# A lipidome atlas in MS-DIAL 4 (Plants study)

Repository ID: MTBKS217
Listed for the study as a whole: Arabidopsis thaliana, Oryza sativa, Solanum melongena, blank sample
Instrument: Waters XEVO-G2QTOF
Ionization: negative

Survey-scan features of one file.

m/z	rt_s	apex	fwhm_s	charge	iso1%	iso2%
148.0530	288	2.8e2	3	-	-	-
231.9327	288	2.6e2	6	-	-	-
842.5917	289	4.8e2	6	-	-	-
493.4660	289	3.9e2	9	-	-	-
941.5758	289	5.7e2	5	-	-	-
182.8371	289	2.6e2	9	-	-	-
803.5812	289	2.5e2	4	-	-	-
1330.8327	290	4.5e2	2	-	-	-
635.5037	290	3.0e2	5	-	-	-
917.5829	290	2.8e2	4	-	-	-
935.5919	290	2.7e2	7	-	-	-
994.4924	290	6.8e2	8	-	-	-
914.5844	290	6.1e2	7	-	-	-
933.5893	290	4.3e2	6	-	-	-
1012.5702	290	2.7e2	9	-	-	-
890.6561	292	5.7e2	4	-	-	-
944.6062	292	4.6e2	9	-	-	-
884.6535	292	4.4e2	7	-	-	-
150.0673	292	3.8e2	13	-	-	-
320.7201	292	2.8e2	6	-	-	-
697.4832	293	3.1e2	8	-	-	-
1017.6735	295	5.2e2	5	1	54	-
672.4721	295	3.6e2	4	-	-	-
745.5537	295	3.3e2	4	-	-	-
959.5858	295	2.5e2	9	-	-	-
662.5470	296	5.6e2	4	-	-	-
859.6126	296	4.6e2	5	-	-	-
148.0557	296	3.9e2	4	-	-	-
770.5643	296	3.3e2	4	-	-	-
226.9046	296	2.8e2	4	-	-	-
988.5122	296	2.6e2	4	-	-	-
689.5772	297	5.2e2	2	-	-	-
123.0570	297	4.6e2	10	-	-	-
219.8431	297	3.5e2	7	-	-	-
926.4953	297	2.8e2	4	-	-	-
824.5533	297	2.8e2	2	-	-	-
137.0090	297	2.4e2	9	-	-	-
1166.7796	297	4.6e2	5	1	93	-
197.8085	297	4.6e2	5	-	-	-
875.5963	297	2.9e2	3	-	-	-
652.5461	298	5.0e2	3	-	-	-
450.3559	298	5.3e2	7	-	-	-
144.8785	298	3.7e2	3	-	-	-
1049.4971	298	3.4e2	5	-	-	-
138.0258	298	3.2e2	3	-	-	-
110.0360	298	2.9e2	3	-	-	-
691.4284	298	2.8e2	5	-	-	-
787.5663	298	2.8e2	4	-	-	-
900.6088	298	2.7e2	1	-	-	-
927.6110	298	2.6e2	4	1	93	-
854.5866	298	6.5e2	4	-	-	-
671.4719	298	6.4e2	9	-	-	-
766.5341	298	5.4e2	3	1	75	-
159.9749	299	6.4e2	3	-	-	-
856.5963	299	6.1e2	2	-	-	-
465.4378	299	4.1e2	3	-	-	-
840.5902	299	3.8e2	5	-	-	-
257.8199	299	3.4e2	5	-	-	-
1015.5249	299	3.2e2	5	-	-	-
116.9287	299	2.8e2	2	-	-	-
954.5185	299	5.1e2	3	-	-	-
940.5177	299	3.2e2	6	-	-	-
886.6538	300	6.4e2	5	-	-	-
858.6285	300	6.1e2	8	-	-	-
694.4507	300	2.9e2	6	-	-	-
927.6214	300	4.7e2	6	-	-	-
900.6275	300	4.3e2	3	-	-	-
885.6371	300	4.3e2	4	-	-	-
898.5642	300	3.9e2	6	-	-	-
975.5202	300	2.9e2	6	-	-	-
941.5790	300	2.7e2	5	-	-	-
978.4806	300	2.6e2	5	-	-	-
886.6355	301	6.0e2	5	1	61	-
942.5467	301	5.8e2	4	-	-	-
882.6394	301	5.2e2	4	1	79	-
978.6473	301	3.0e2	5	-	-	-
914.5742	303	5.7e2	6	-	-	-
972.5077	303	4.4e2	5	-	-	-
106.0407	303	4.0e2	8	-	-	-
124.0529	303	4.0e2	5	-	-	-
976.6580	303	3.9e2	5	-	-	-
853.6421	303	3.9e2	5	-	-	-
976.5055	303	3.0e2	5	-	-	-
961.5301	303	2.8e2	4	-	-	-
245.9525	303	2.4e2	7	-	-	-
852.6282	304	4.2e2	6	-	-	-
148.0530	304	3.4e2	3	-	-	-
1034.5641	304	4.6e2	4	-	-	-
1006.5066	304	3.7e2	2	-	-	-
913.6815	304	2.8e2	3	-	-	-
221.8425	304	2.7e2	2	-	-	-
139.0507	304	2.4e2	3	-	-	-
918.6649	304	2.5e2	3	-	-	-
136.0531	305	3.0e2	3	-	-	-
137.0103	305	2.9e2	8	-	-	-
942.6460	305	6.0e2	3	-	-	-
669.4442	305	5.3e2	3	1	40	-
983.5420	305	3.0e2	3	-	-	-
771.5706	306	6.8e2	2	-	-	-
829.6563	306	4.6e2	2	-	-	-
671.4611	306	5.8e2	3	-	-	-
110.0360	306	3.5e2	2	-	-	-
102.9318	306	2.4e2	5	-	-	-
956.5307	306	6.5e2	3	-	-	-
1083.4947	306	5.2e2	3	-	-	-
858.6094	306	5.1e2	2	-	-	-
995.5282	306	4.4e2	1	-	-	-
982.5210	306	2.8e2	3	-	-	-
1068.5147	306	6.3e2	4	1	67	-
832.5949	306	5.4e2	2	-	-	-
148.0537	306	4.0e2	1	-	-	-
696.4661	306	3.8e2	23	-	-	-
107.0264	306	3.2e2	1	-	-	-
990.6503	306	2.9e2	2	-	-	-
1021.4835	307	5.6e2	1	-	-	-
672.4687	307	3.4e2	3	-	-	-
231.9335	307	2.8e2	6	-	-	-
967.5421	307	2.5e2	2	-	-	-
1067.5026	307	5.8e2	4	-	-	-
988.5070	307	4.0e2	2	-	-	-
1023.4823	307	3.7e2	1	-	-	-
1043.6817	307	3.2e2	3	-	-	-
1111.4830	307	2.9e2	3	-	-	-
1007.5024	307	2.8e2	1	-	-	-
986.5099	307	5.9e2	6	-	-	-
691.4330	307	4.6e2	14	-	-	-
944.5016	307	4.1e2	3	-	-	-
927.6333	307	3.4e2	2	-	-	-
127.0518	307	3.0e2	2	-	-	-
257.8200	307	3.0e2	4	-	-	-
999.5291	307	7.0e2	3	-	-	-
627.4781	307	4.4e2	4	-	-	-
1004.7205	307	3.7e2	3	-	-	-
992.5469	307	2.5e2	2	-	-	-
1037.4912	307	2.5e2	2	-	-	-
219.8437	308	4.7e2	2	-	-	-
134.0382	308	3.5e2	2	-	-	-
144.9233	308	5.7e2	5	-	-	-
195.8121	308	3.5e2	3	-	-	-
1013.5655	308	2.9e2	3	-	-	-
1113.4888	308	2.4e2	4	-	-	-
988.6481	308	3.7e2	2	-	-	-
1051.7237	308	4.3e2	1	-	-	-
855.5858	308	4.2e2	3	-	-	-
943.5063	308	4.2e2	4	-	-	-
804.5916	308	3.6e2	3	-	-	-
106.0419	308	3.3e2	3	-	-	-
261.8947	308	3.2e2	2	-	-	-
231.9281	308	2.5e2	2	-	-	-
819.5610	309	5.4e2	3	-	-	-
697.4849	309	3.0e2	2	-	-	-
150.0683	309	2.8e2	3	-	-	-
761.6150	309	6.6e2	1	-	-	-
669.4533	309	6.2e2	5	-	-	-
836.6245	309	3.1e2	3	-	-	-
802.5601	309	2.8e2	2	-	-	-
101.9334	309	6.1e2	13	-	-	-
959.4956	309	6.1e2	6	1	74	87
791.6350	309	5.5e2	5	-	-	-
142.8836	309	3.2e2	4	-	-	-
200.8600	309	3.0e2	2	-	-	-
121.0401	309	3.0e2	2	-	-	-
958.6261	310	3.5e2	2	-	-	-
320.7151	310	3.3e2	3	-	-	-
1009.5551	310	2.8e2	3	-	-	-
858.6188	310	5.2e2	4	-	-	-
792.6421	310	4.5e2	2	-	-	-
870.6411	310	3.2e2	2	-	-	-
144.8810	310	6.2e2	6	-	-	-
646.5597	310	5.5e2	2	-	-	-
952.5330	310	5.1e2	2	-	-	-
1085.5047	310	5.7e2	4	-	-	-
136.0529	310	3.2e2	5	-	-	-
800.5301	310	2.5e2	1	-	-	-
686.5923	310	2.4e2	3	-	-	-
159.9782	311	6.5e2	4	-	-	-
987.5349	311	5.3e2	1	-	-	-
156.9808	311	3.4e2	3	-	-	-
122.0341	311	2.5e2	2	-	-	-
627.4718	311	3.8e2	3	-	-	-
637.4942	311	3.8e2	2	-	-	-
110.0400	311	3.4e2	2	-	-	-
1027.4835	311	2.5e2	2	-	-	-
865.6252	311	4.4e2	2	-	-	-
255.8209	311	4.0e2	3	-	-	-
1111.4785	311	3.9e2	4	-	-	-
828.5983	311	3.2e2	2	-	-	-
626.5494	311	2.8e2	3	-	-	-
320.7232	311	2.4e2	7	-	-	-
984.5438	311	2.9e2	2	-	-	-
124.0513	312	4.6e2	4	-	-	-
1007.5219	313	6.4e2	3	-	-	-
197.8105	313	6.2e2	11	-	-	-
991.5108	313	5.6e2	12	-	-	-
257.8235	313	4.6e2	12	-	-	-
813.5643	313	3.9e2	3	-	-	-
219.8467	313	3.8e2	9	-	-	-
1074.5844	314	7.0e2	11	-	-	-
255.8246	314	5.0e2	15	-	-	-
995.5492	314	4.8e2	11	-	-	-
1003.5439	314	3.1e2	5	-	-	-
134.8938	316	5.9e2	11	-	-	-
195.8118	316	5.8e2	10	-	-	-
199.8025	316	4.1e2	10	-	-	-
142.8820	316	3.8e2	15	-	-	-
1060.5738	317	7.1e2	8	1	47	-
197.8072	317	5.9e2	8	-	-	-
219.8408	317	4.2e2	11	-	-	-
221.8428	317	3.4e2	8	-	-	-
972.5433	317	3.4e2	7	-	-	-
1086.4536	317	3.0e2	8	-	-	-
994.5172	317	2.9e2	11	-	-	-
1029.4323	317	2.8e2	6	-	-	-
1007.5442	318	6.6e2	8	1	91	-
991.5637	318	6.2e2	8	-	-	-
961.5491	318	5.6e2	10	-	-	-
1039.4662	318	4.6e2	10	-	-	-
1019.5711	318	3.9e2	8	-	-	-
962.5641	318	3.9e2	9	-	-	-
1020.5458	320	5.8e2	9	-	-	-
1076.5914	320	5.6e2	7	-	-	-
1023.5416	320	4.8e2	5	-	-	-
1000.5675	320	4.7e2	9	-	-	-
1028.5728	320	3.2e2	10	-	-	-
985.5660	320	3.0e2	11	-	-	-
1015.5561	320	2.7e2	6	-	-	-
1004.5603	321	6.6e2	9	-	-	-
1044.5829	321	3.4e2	11	-	-	-
1018.5558	321	2.8e2	12	-	-	-
200.8582	323	3.1e2	14	-	-	-
999.5552	324	5.6e2	12	-	-	-
159.9755	324	5.2e2	3	-	-	-
691.4445	324	3.0e2	4	-	-	-
869.6178	324	6.6e2	3	-	-	-
1011.5670	324	6.0e2	4	-	-	-
195.8159	325	2.7e2	3	-	-	-
951.5279	325	3.2e2	3	-	-	-
107.0245	325	2.7e2	10	-	-	-
136.0527	325	4.7e2	12	-	-	-
122.0362	325	2.7e2	2	-	-	-
806.6510	325	2.4e2	4	-	-	-
816.5722	325	5.4e2	2	-	-	-
827.6099	325	5.1e2	7	-	-	-
697.4758	325	4.8e2	6	-	-	-
197.8063	325	4.3e2	14	-	-	-
828.6358	325	3.5e2	2	-	-	-
781.6121	325	2.4e2	4	-	-	-
162.8936	326	3.1e2	4	-	-	-
654.6108	326	4.6e2	2	-	-	-
144.9228	326	4.1e2	7	-	-	-
854.6044	326	3.7e2	1	-	-	-
124.0477	326	3.4e2	3	-	-	-
858.6144	326	2.5e2	7	-	-	-
134.0373	326	5.4e2	5	-	-	-
106.0410	326	4.9e2	3	-	-	-
843.6043	326	4.0e2	2	-	-	-
697.4891	326	3.6e2	3	-	-	-
1053.5035	326	3.3e2	2	-	-	-
258.8999	326	2.9e2	3	-	-	-
929.5031	326	2.6e2	3	-	-	-
693.5962	326	2.4e2	1	-	-	-
693.4485	327	7.0e2	4	1	44	-
799.5728	327	5.5e2	4	-	-	-
142.8787	327	5.1e2	1	-	-	-
816.5939	327	3.8e2	2	-	-	-
826.6012	327	3.7e2	8	-	-	-
991.4991	327	2.8e2	3	-	-	-
692.5787	327	5.4e2	2	-	-	-
144.8803	327	4.0e2	14	-	-	-
691.4348	327	3.4e2	1	-	-	-
127.0523	327	3.1e2	7	-	-	-
671.4690	327	6.9e2	9	1	57	-
221.8380	327	5.3e2	3	-	-	-
927.6061	327	2.6e2	4	-	-	-
101.9339	327	5.6e2	10	-	-	-
231.9323	327	4.2e2	11	-	-	-
884.6860	327	3.0e2	4	-	-	-
898.6576	327	2.7e2	1	-	-	-
869.6046	328	6.4e2	7	-	-	-
696.4716	328	5.9e2	3	-	-	-
924.6406	328	4.1e2	3	-	-	-
913.6741	328	2.8e2	6	-	-	-
783.5919	329	5.3e2	5	-	-	-
880.6697	329	4.3e2	5	-	-	-
864.6312	329	3.1e2	4	-	-	-
928.6280	329	2.5e2	4	-	-	-
975.7223	330	4.6e2	5	-	-	-
245.9462	330	2.8e2	5	-	-	-
883.6373	330	2.7e2	9	-	-	-
124.0519	331	6.1e2	7	-	-	-
829.6290	331	6.1e2	6	-	-	-
159.8900	331	2.5e2	4	-	-	-
693.4457	332	5.9e2	8	-	-	-
910.5491	332	2.6e2	5	-	-	-
951.5218	333	4.4e2	3	-	-	-
1078.7380	333	3.7e2	8	-	-	-
1013.5620	333	3.3e2	5	-	-	-
110.0423	333	2.6e2	6	-	-	-
884.6304	333	4.5e2	2	-	-	-
858.6050	333	4.5e2	6	-	-	-
886.6591	333	4.4e2	7	-	-	-
409.4087	333	4.1e2	3	-	-	-
926.5881	333	3.4e2	6	-	-	-
918.6880	333	3.1e2	2	-	-	-
137.0064	333	2.9e2	3	-	-	-
1001.7386	333	4.6e2	5	-	-	-
954.6512	333	4.4e2	2	-	-	-
1017.6885	333	4.0e2	4	-	-	-
996.5890	333	2.7e2	3	-	-	-
1073.7454	333	2.7e2	2	-	-	-
920.6888	333	2.7e2	3	-	-	-
894.6679	333	6.1e2	4	-	-	-
788.6521	333	5.4e2	2	-	-	-
928.7192	333	4.8e2	3	-	-	-
255.8222	333	4.5e2	8	-	-	-
691.4406	333	3.7e2	3	-	-	-
896.5835	333	3.4e2	3	-	-	-
142.8813	334	3.8e2	6	-	-	-
219.8457	334	3.0e2	5	-	-	-
127.0495	334	2.9e2	6	-	-	-
1011.5684	334	2.9e2	2	-	-	-
919.6851	334	6.0e2	3	-	-	-
219.8422	334	4.4e2	3	-	-	-
1016.6823	334	4.1e2	4	-	-	-
231.9305	334	3.7e2	4	-	-	-
952.5373	334	3.5e2	8	-	-	-
904.6985	334	2.5e2	4	-	-	-
1012.5878	335	3.8e2	6	1	79	-
130.0421	335	3.2e2	4	-	-	-
1049.5129	335	4.9e2	3	-	-	-
110.0370	335	3.0e2	4	-	-	-
987.5548	335	2.8e2	6	-	-	-
1005.5223	336	6.6e2	4	1	86	54
1059.7166	336	5.9e2	4	-	-	-
975.5649	336	5.0e2	6	-	-	-
953.5345	336	3.0e2	9	-	-	-
670.4630	336	3.0e2	10	-	-	-
885.6421	336	2.8e2	4	-	-	-
101.9310	336	5.1e2	8	-	-	-
978.5428	336	3.8e2	4	1	65	-
201.9550	336	2.8e2	6	-	-	-
982.5518	336	2.8e2	3	-	-	-
1061.7101	336	2.8e2	5	-	-	-
951.5463	337	5.8e2	6	-	-	-
991.5619	337	4.0e2	4	-	-	-
696.4664	337	3.6e2	3	-	-	-
809.6118	337	2.5e2	4	-	-	-
990.4946	337	4.9e2	6	-	-	-
1005.7246	337	2.6e2	4	-	-	-
830.6172	338	3.9e2	5	-	-	-
953.5482	338	2.6e2	5	-	-	-
970.5579	339	4.1e2	4	-	-	-
144.9252	339	3.1e2	5	-	-	-
144.9229	339	4.6e2	4	-	-	-
800.5979	340	6.5e2	3	-	-	-
829.6144	340	5.2e2	3	-	-	-
148.0583	340	5.1e2	2	-	-	-
110.0391	340	3.6e2	3	-	-	-
736.5796	340	3.6e2	2	-	-	-
125.0335	340	3.6e2	2	-	-	-
115.9215	340	2.9e2	4	-	-	-
106.0378	340	2.7e2	2	-	-	-
231.9318	340	4.3e2	1	-	-	-
137.0077	340	4.2e2	3	-	-	-
694.4580	340	4.0e2	3	-	-	-
950.6707	340	3.7e2	1	-	-	-
858.6308	340	3.5e2	4	-	-	-
156.9791	340	2.6e2	2	-	-	-
868.6142	340	5.3e2	3	-	-	-
968.6018	340	3.0e2	4	-	-	-
136.0497	340	2.9e2	3	-	-	-
704.5993	340	6.4e2	3	-	-	-
703.6211	340	4.4e2	2	-	-	-
857.6080	340	4.3e2	2	-	-	-
148.0489	340	4.1e2	2	-	-	-
219.8478	340	3.9e2	2	-	-	-
134.0401	340	3.6e2	2	-	-	-
796.5982	340	3.0e2	3	-	-	-
195.8129	341	3.8e2	2	-	-	-
1047.7239	341	3.0e2	5	-	-	-
989.4910	341	2.9e2	3	-	-	-
731.6132	341	4.6e2	3	1	66	-
672.4685	341	4.2e2	6	-	-	-
706.6024	341	2.9e2	3	-	-	-
995.6276	342	3.9e2	4	1	85	-
705.6038	342	3.7e2	3	-	-	-
111.0200	342	2.7e2	1	-	-	-
201.9580	342	3.6e2	3	-	-	-
485.2891	342	2.6e2	1	-	-	-
144.9253	342	4.0e2	6	-	-	-
637.5893	342	4.0e2	2	-	-	-
854.6094	342	2.7e2	2	-	-	-
842.6060	342	6.6e2	2	-	-	-
951.5199	342	4.1e2	3	-	-	-
144.8776	342	2.8e2	2	-	-	-
970.5777	342	2.7e2	2	-	-	-
136.0503	343	4.7e2	1	-	-	-
571.4920	343	4.2e2	4	-	-	-
702.6135	343	3.1e2	2	-	-	-
933.6291	343	2.8e2	3	-	-	-
